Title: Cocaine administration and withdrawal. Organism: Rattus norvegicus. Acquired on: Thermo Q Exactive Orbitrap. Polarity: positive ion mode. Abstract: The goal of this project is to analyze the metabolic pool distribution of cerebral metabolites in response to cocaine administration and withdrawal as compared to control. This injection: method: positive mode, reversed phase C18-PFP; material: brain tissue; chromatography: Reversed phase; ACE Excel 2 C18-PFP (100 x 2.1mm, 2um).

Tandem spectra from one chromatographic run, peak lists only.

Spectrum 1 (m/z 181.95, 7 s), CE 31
105.06:3 133.16:45 134.15:100 135.12:41 136.19:5 138.16:9 139.14:3 140.10:2 153.09:2 154.08:8 162.14:4 163.09:12 163.97:25 165.08:4

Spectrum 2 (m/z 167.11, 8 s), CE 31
93.20:3 95.12:4 97.18:5 105.16:13 107.15:25 108.24:3 109.16:8 111.16:6 116.31:4 120.17:44 121.11:95 122.20:5 123.17:21 124.18:7 125.14:15 130.11:5 131.22:5 134.10:3 135.05:6 136.11:4 138.03:27 139.10:47 140.20:8 148.10:20 149.06:100 150.05:26 158.03:3 158.77:3

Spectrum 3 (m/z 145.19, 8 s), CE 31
85.16:100 86.12:4 103.16:4 127.10:34

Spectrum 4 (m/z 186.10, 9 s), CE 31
77.17:8 95.12:9 97.14:3 104.04:10 109.36:3 110.10:33 111.16:6 120.07:11 123.16:10 125.16:3 138.19:6 139.16:13 140.18:5 141.16:7 142.33:3 143.00:17 144.00:5 145.96:5 149.21:5 150.29:3 151.18:8 153.03:3 157.17:12 158.19:4 167.08:53 168.29:36 169.12:54 170.04:100

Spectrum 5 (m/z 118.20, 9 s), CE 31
58.13:6 59.19:7 72.07:100 73.13:3 74.98:7 76.20:4 86.28:5 89.09:2 90.25:14 91.14:6 99.21:9 100.10:35 101.05:19 118.14:12

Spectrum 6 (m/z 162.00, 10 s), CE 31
73.15:3 74.25:2 86.06:3 87.17:11 101.07:5 102.06:3 105.08:14 113.13:3 115.06:8 116.09:8 117.13:18 118.40:8 119.08:18 120.20:4 121.13:6 125.05:4 129.09:4 130.06:8 131.44:7 132.12:16 133.12:10 134.16:12 135.15:3 143.00:31 143.99:100 145.01:41 146.05:10 153.92:3

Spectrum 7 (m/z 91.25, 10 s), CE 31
73.10:100

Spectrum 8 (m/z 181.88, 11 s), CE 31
123.09:3 133.14:45 134.14:100 135.09:40 136.10:6 138.16:10 139.17:3 153.16:3 154.17:5 161.93:4 163.17:12 164.02:24 165.03:3

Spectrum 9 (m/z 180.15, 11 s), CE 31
105.15:3 132.11:8 133.10:59 134.12:85 135.18:17 137.07:2 138.15:16 144.97:4 148.03:2 149.13:2 150.98:9 152.15:16 153.07:3 161.08:10 162.00:34 163.07:100 164.10:4 165.11:5

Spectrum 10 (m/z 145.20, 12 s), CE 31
85.14:100 86.12:6 99.15:2 103.12:5 127.05:45

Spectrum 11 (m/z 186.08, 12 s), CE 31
77.15:6 95.11:9 97.20:3 100.13:3 104.12:12 110.12:25 111.14:4 115.09:2 120.08:13 123.21:10 125.17:3 138.17:2 139.12:11 140.16:6 141.05:8 142.17:2 142.99:19 144.08:5 146.09:5 149.06:5 151.13:10 153.28:3 157.10:12 158.21:3 167.08:45 168.21:27 169.10:55 170.02:100

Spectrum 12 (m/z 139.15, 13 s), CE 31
81.10:5 83.17:9 93.11:4 95.12:8 121.12:100 122.12:3

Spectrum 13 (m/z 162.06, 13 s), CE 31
86.11:2 87.17:11 91.16:3 97.33:2 99.04:3 101.16:5 105.07:12 113.03:5 115.20:7 116.14:9 117.10:16 118.07:3 119.06:23 121.18:13 126.97:2 129.04:3 129.94:10 131.20:6 132.08:18 133.15:14 134.15:9 135.02:11 143.05:36 143.99:100 145.08:36 145.92:12 152.92:5 161.81:3

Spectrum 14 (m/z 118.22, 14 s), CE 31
58.10:5 59.14:8 60.19:2 71.13:4 72.14:100 73.16:3 74.23:3 75.12:7 76.11:4 86.22:4 90.11:17 91.22:4 99.03:6 100.10:57 101.14:20 118.16:11

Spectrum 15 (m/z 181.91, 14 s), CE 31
105.15:2 123.18:2 133.15:49 134.15:100 135.11:41 136.21:6 138.18:9 139.15:3 153.14:3 154.14:7 161.96:3 163.18:14 164.00:23 165.04:3

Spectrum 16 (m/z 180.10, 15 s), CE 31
105.17:4 120.18:3 123.18:4 132.40:9 133.17:52 134.15:69 135.20:21 137.17:3 138.17:17 145.15:2 148.06:2 151.02:9 152.18:12 153.13:2 161.21:14 162.03:32 163.10:100 164.19:4 165.15:4

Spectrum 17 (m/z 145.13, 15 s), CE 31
85.12:100 86.12:6 99.15:3 103.11:5 127.09:46

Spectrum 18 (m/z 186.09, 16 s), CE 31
77.16:7 95.04:10 97.11:3 104.04:10 110.17:32 111.21:5 115.05:3 120.07:15 123.17:11 125.06:4 126.05:3 138.16:3 139.10:14 140.19:7 141.12:9 142.94:20 143.98:5 146.06:5 149.17:6 150.15:4 151.20:10 153.00:3 157.10:13 158.20:5 167.07:45 168.17:31 169.04:51 170.01:100

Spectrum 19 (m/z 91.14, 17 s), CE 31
72.48:8 73.21:100

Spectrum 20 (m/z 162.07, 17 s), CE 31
86.10:5 87.06:5 88.10:4 91.16:4 100.99:6 105.04:13 113.06:4 114.39:3 115.17:7 116.09:12 117.09:12 118.20:5 119.01:23 120.22:3 121.18:8 125.14:4 129.15:3 130.00:7 131.18:5 132.03:15 133.15:8 134.11:7 135.17:8 143.16:27 144.03:100 145.07:53 146.06:12 161.83:3

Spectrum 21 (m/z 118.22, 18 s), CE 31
58.14:5 59.12:7 60.27:3 70.13:2 71.21:4 72.18:100 73.19:3 75.06:6 76.15:3 86.18:4 90.03:16 91.16:5 99.05:5 100.12:46 101.09:17 118.16:11

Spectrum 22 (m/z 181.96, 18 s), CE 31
105.17:3 123.12:3 133.18:45 134.11:100 135.18:42 136.15:5 138.18:12 139.25:3 153.16:3 154.11:6 161.05:2 162.07:3 163.15:13 164.01:23 165.14:4

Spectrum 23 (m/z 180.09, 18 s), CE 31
105.10:5 121.21:2 123.17:3 132.23:6 133.11:52 134.16:67 135.19:15 137.25:2 138.25:17 144.85:5 146.98:3 150.99:12 152.15:15 161.07:14 162.02:33 163.16:100 164.29:4 165.18:3

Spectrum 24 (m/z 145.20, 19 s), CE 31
85.14:100 86.10:6 103.16:4 127.06:42

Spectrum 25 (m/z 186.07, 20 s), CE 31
77.13:6 95.09:8 97.20:3 100.16:3 104.04:9 110.08:31 111.14:3 115.06:2 120.10:13 123.23:10 124.89:4 138.19:3 139.14:12 140.15:6 141.07:6 142.94:21 144.04:5 146.03:5 149.24:5 150.39:3 151.22:7 153.10:3 157.03:12 158.15:3 167.06:52 168.21:25 169.10:51 170.10:100

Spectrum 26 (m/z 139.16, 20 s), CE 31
81.15:4 83.18:8 93.13:5 95.12:7 111.20:3 121.11:100 122.21:3

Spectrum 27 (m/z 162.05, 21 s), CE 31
73.17:3 86.19:5 87.19:10 88.11:3 91.14:3 103.12:2 105.12:17 113.21:4 115.19:9 116.13:9 117.10:15 118.17:4 119.02:24 120.12:4 121.18:10 126.99:2 129.05:4 130.07:14 131.19:8 131.95:16 133.12:8 134.15:9 135.12:14 143.13:42 144.03:100 145.06:46 146.03:9 161.82:5

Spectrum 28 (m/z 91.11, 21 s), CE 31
73.09:100

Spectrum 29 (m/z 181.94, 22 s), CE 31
105.15:3 123.04:4 133.15:50 134.13:100 135.13:43 136.09:6 138.26:12 153.13:3 154.09:8 162.01:4 163.08:14 164.00:29 165.12:4

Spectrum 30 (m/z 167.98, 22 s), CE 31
81.11:3 93.19:3 95.19:3 97.20:4 98.14:4 105.00:10 107.13:14 109.28:7 111.12:4 112.21:4 121.19:40 122.14:24 123.09:28 124.24:9 125.16:13 126.03:11 131.11:5 132.23:5 135.09:4 136.16:4 138.04:4 139.09:40 140.11:34 141.13:4 149.22:80 150.05:100 151.13:64 158.90:3

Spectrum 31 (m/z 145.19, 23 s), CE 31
85.14:100 86.10:6 99.20:2 103.15:5 127.08:43

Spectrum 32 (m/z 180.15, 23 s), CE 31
105.14:4 121.20:2 132.09:7 133.14:61 134.15:88 135.13:22 137.16:3 138.25:18 145.09:3 151.01:8 152.07:20 153.18:2 161.08:11 162.11:36 163.08:100 164.19:4 165.17:4

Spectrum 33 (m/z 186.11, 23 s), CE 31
77.13:6 95.12:9 97.10:2 104.08:10 110.09:32 111.13:4 120.04:12 123.19:12 125.10:5 129.08:2 138.19:3 139.11:10 140.21:6 141.03:6 142.99:20 144.11:5 146.00:4 149.10:3 150.45:4 151.09:8 157.09:11 158.16:4 167.08:43 168.17:27 169.05:52 170.09:100

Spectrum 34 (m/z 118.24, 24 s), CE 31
58.17:7 59.27:5 72.20:100 73.19:3 75.15:6 76.09:4 86.14:7 87.18:2 90.11:14 91.14:6 98.92:9 100.10:47 101.16:20 118.16:13

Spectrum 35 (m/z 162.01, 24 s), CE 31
73.18:3 86.33:4 87.12:9 88.19:4 97.13:4 101.08:3 105.13:12 113.12:6 115.14:9 116.14:11 117.05:16 118.06:5 119.12:24 120.30:3 121.17:9 125.11:4 129.13:5 130.05:8 131.18:8 132.08:20 133.07:12 134.10:9 135.14:7 143.00:37 144.02:100 145.07:49 146.01:10 161.89:3

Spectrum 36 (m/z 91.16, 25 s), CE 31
63.07:2 73.13:100

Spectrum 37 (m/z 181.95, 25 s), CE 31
105.15:4 123.11:3 133.14:52 134.15:100 135.10:42 136.18:6 138.11:13 139.19:4 140.07:2 148.89:2 153.01:4 154.12:7 160.92:2 161.95:3 163.17:16 164.02:24 165.10:4

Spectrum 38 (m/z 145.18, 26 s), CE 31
85.12:100 86.20:6 99.16:2 103.22:5 127.15:45

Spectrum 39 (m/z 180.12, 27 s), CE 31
105.08:5 120.18:2 123.12:4 132.14:5 133.13:63 134.16:72 135.13:21 137.07:3 138.15:20 146.96:2 148.11:2 150.98:8 152.07:18 153.15:3 160.96:13 162.00:33 163.07:100 164.16:4 165.20:6

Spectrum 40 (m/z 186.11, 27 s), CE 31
77.14:6 95.01:8 97.16:2 104.11:8 110.11:26 111.20:3 120.13:14 123.14:13 125.14:3 126.20:2 138.12:2 139.11:8 140.17:7 141.01:7 142.88:20 144.09:7 145.95:5 149.19:3 150.16:3 151.12:10 153.13:2 157.07:12 158.20:3 167.07:42 168.22:26 169.10:56 170.01:100

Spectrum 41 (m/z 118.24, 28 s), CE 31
58.16:4 59.13:4 60.21:2 72.13:100 73.13:5 75.07:7 76.15:3 86.23:5 90.17:12 91.18:7 99.17:5 100.10:51 101.14:23 118.10:15

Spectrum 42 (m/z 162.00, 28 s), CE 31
73.02:3 86.14:4 87.14:12 88.11:3 91.11:4 97.18:4 99.10:4 101.08:4 105.13:13 112.96:6 115.13:9 116.00:9 117.02:16 118.16:4 119.08:26 121.15:9 125.15:4 129.06:6 130.08:12 131.14:9 132.09:20 133.07:13 134.12:6 135.13:5 143.13:47 144.00:100 145.03:40 145.99:12

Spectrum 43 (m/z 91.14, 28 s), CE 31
73.16:100 74.25:3

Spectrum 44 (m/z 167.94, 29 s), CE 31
93.11:5 95.10:7 97.11:4 98.26:3 105.13:7 107.24:13 108.37:2 109.23:5 111.14:6 121.09:47 122.06:20 123.16:19 124.16:8 125.22:11 126.17:7 132.21:3 135.10:5 136.02:3 138.36:5 139.10:32 140.21:32 141.09:3 149.05:57 150.01:100 151.16:51 158.17:2 158.95:2

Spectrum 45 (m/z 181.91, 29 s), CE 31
133.10:48 134.10:100 135.18:43 136.16:5 138.09:16 139.13:3 153.20:4 154.16:6 160.95:2 162.09:3 163.18:12 164.04:20 165.12:3

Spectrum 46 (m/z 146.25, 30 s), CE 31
58.13:3 72.12:51 75.14:27 85.12:20 86.22:4 112.14:13 127.09:7 128.22:4 129.16:100 136.74:4

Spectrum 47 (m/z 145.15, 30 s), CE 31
85.14:100 86.22:6 99.06:3 103.11:5 127.09:44 129.23:3 136.62:5

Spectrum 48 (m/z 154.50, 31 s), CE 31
93.22:6 94.20:3 95.19:11 96.15:6 97.05:3 98.17:3 99.16:2 108.10:10 109.19:22 110.09:12 111.14:5 112.05:3 113.12:6 122.17:2 123.05:3 126.14:10 127.12:13 135.95:100 137.04:45 138.06:4 145.82:4

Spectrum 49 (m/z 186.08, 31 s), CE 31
77.11:6 95.03:9 97.13:3 100.11:2 104.09:10 110.10:27 111.15:4 120.05:13 123.21:9 125.07:4 126.11:3 131.10:5 138.19:4 139.12:10 140.14:7 141.00:5 142.95:19 144.06:5 146.01:5 149.20:4 151.12:6 157.11:11 158.16:2 167.11:42 168.26:27 169.13:42 170.10:100

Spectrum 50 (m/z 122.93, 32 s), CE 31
57.21:12 60.17:2 67.03:13 76.10:3 79.11:27 81.22:100 93.27:5 94.27:13 95.17:56 100.22:10 103.20:6 104.20:19 105.07:72 106.20:3 107.10:3 113.57:4 114.62:54 123.24:7

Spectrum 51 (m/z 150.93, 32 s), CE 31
93.17:2 107.11:23 109.19:12 122.14:3 123.21:17 132.13:19 133.01:100
